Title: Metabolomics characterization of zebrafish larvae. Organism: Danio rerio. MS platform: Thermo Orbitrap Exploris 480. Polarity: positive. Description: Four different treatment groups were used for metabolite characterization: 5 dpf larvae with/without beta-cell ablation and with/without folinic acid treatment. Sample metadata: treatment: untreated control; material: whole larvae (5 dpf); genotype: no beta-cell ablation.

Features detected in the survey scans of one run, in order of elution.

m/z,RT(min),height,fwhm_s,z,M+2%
419.373,3.15,2.7e5,14,1,-
870.564,3.15,1.5e5,19,-,-
116.071,3.15,9.3e4,40,-,-
322.097,3.15,9.0e4,9,-,-
748.476,3.15,8.8e4,16,1,-
680.482,3.15,8.5e4,25,-,-
346.234,3.17,1.0e5,8,-,-
620.429,3.17,7.6e4,18,-,-
190.064,3.20,4.3e5,26,1,-
678.471,3.20,2.6e5,22,-,-
420.405,3.20,1.8e5,16,-,-
732.482,3.20,1.3e5,19,-,-
223.064,3.20,8.1e4,19,-,-
776.545,3.20,7.8e4,21,1,-
247.094,3.21,1.1e5,38,-,-
871.568,3.21,9.3e4,12,-,-
397.329,3.23,1.8e5,16,-,-
284.207,3.24,2.4e5,20,-,-
788.667,3.25,7.5e4,7,-,-
261.131,3.28,3.9e5,30,-,-
233.079,3.28,1.2e5,22,-,-
277.105,3.28,8.4e4,25,-,-
840.570,3.30,1.8e5,36,1,-
454.389,3.31,6.8e5,9,1,-
240.181,3.31,5.7e5,17,-,-
864.575,3.31,5.5e5,21,1,16
898.596,3.31,5.1e5,13,1,-
414.358,3.31,4.3e5,12,-,-
494.442,3.31,3.4e5,18,-,-
872.580,3.31,3.1e5,12,1,20
226.165,3.31,3.0e5,18,-,-
227.175,3.31,2.7e5,30,1,-
327.201,3.31,2.5e5,25,1,-
443.384,3.31,2.5e5,14,1,-
804.540,3.31,2.4e5,9,1,-
605.551,3.31,2.4e5,18,1,-
538.468,3.31,2.3e5,15,1,-
830.557,3.31,2.3e5,8,1,-
270.191,3.31,2.0e5,18,-,-
582.494,3.31,1.9e5,14,1,-
177.112,3.31,1.8e5,26,-,-
778.570,3.31,1.7e5,17,1,-
706.507,3.31,1.5e5,33,1,-
305.157,3.31,1.5e5,22,-,-
626.521,3.31,1.4e5,10,-,-
664.456,3.31,1.4e5,26,-,-
446.375,3.31,1.4e5,14,1,-
720.525,3.31,1.4e5,20,1,-
816.641,3.31,1.3e5,22,-,-
458.807,3.31,1.3e5,8,2,-
762.491,3.31,1.3e5,12,1,-
679.475,3.31,1.3e5,19,-,-
247.166,3.31,1.2e5,44,-,-
618.458,3.31,1.2e5,9,-,-
788.579,3.31,1.2e5,7,-,-
450.303,3.31,1.1e5,4,-,-
622.444,3.31,1.1e5,6,1,-
371.228,3.31,9.9e4,20,-,-
246.243,3.31,9.8e4,10,-,-
313.075,3.31,9.8e4,27,-,-
486.353,3.31,9.5e4,6,-,-
663.453,3.31,9.1e4,14,-,-
823.602,3.31,9.1e4,5,-,-
670.547,3.31,8.6e4,9,-,-
89.071,3.31,8.5e4,24,-,-
508.366,3.31,7.7e4,26,-,-
445.368,3.31,7.6e4,9,-,-
794.595,3.32,1.5e5,19,1,-
364.100,3.33,1.2e5,34,-,-
436.793,3.33,8.0e4,8,-,-
129.066,3.35,8.9e4,23,-,-
213.153,3.36,1.3e5,23,-,-
568.318,3.37,8.3e4,8,-,-
101.071,3.38,3.3e5,3,-,-
495.445,3.40,8.2e4,20,-,-
137.047,3.43,1.1e5,18,-,-
442.389,3.43,1.0e5,12,-,-
790.560,3.44,7.1e5,27,1,-
434.392,3.44,1.4e5,21,-,-
776.508,3.44,1.2e5,13,1,-
856.547,3.44,1.1e5,14,1,-
196.154,3.44,8.9e4,18,-,-
133.086,3.45,1.6e5,22,-,-
203.139,3.45,9.8e4,17,-,-
569.314,3.47,9.0e4,6,-,-
746.498,3.48,1.0e5,12,1,-
800.522,3.51,1.9e5,15,1,-
121.076,3.51,1.0e5,12,-,-
372.311,3.51,8.8e4,10,-,-
456.405,3.52,7.0e5,14,1,-
108.056,3.52,6.8e5,39,1,-
118.086,3.52,6.0e5,56,1,-
433.389,3.52,5.2e5,23,-,-
638.337,3.52,3.1e5,15,1,-
89.060,3.52,3.1e5,21,-,-
621.311,3.52,2.4e5,14,1,-
464.386,3.52,2.1e5,11,1,-
183.149,3.52,1.6e5,22,-,-
148.039,3.52,1.5e5,45,-,-
596.371,3.52,1.2e5,15,-,-
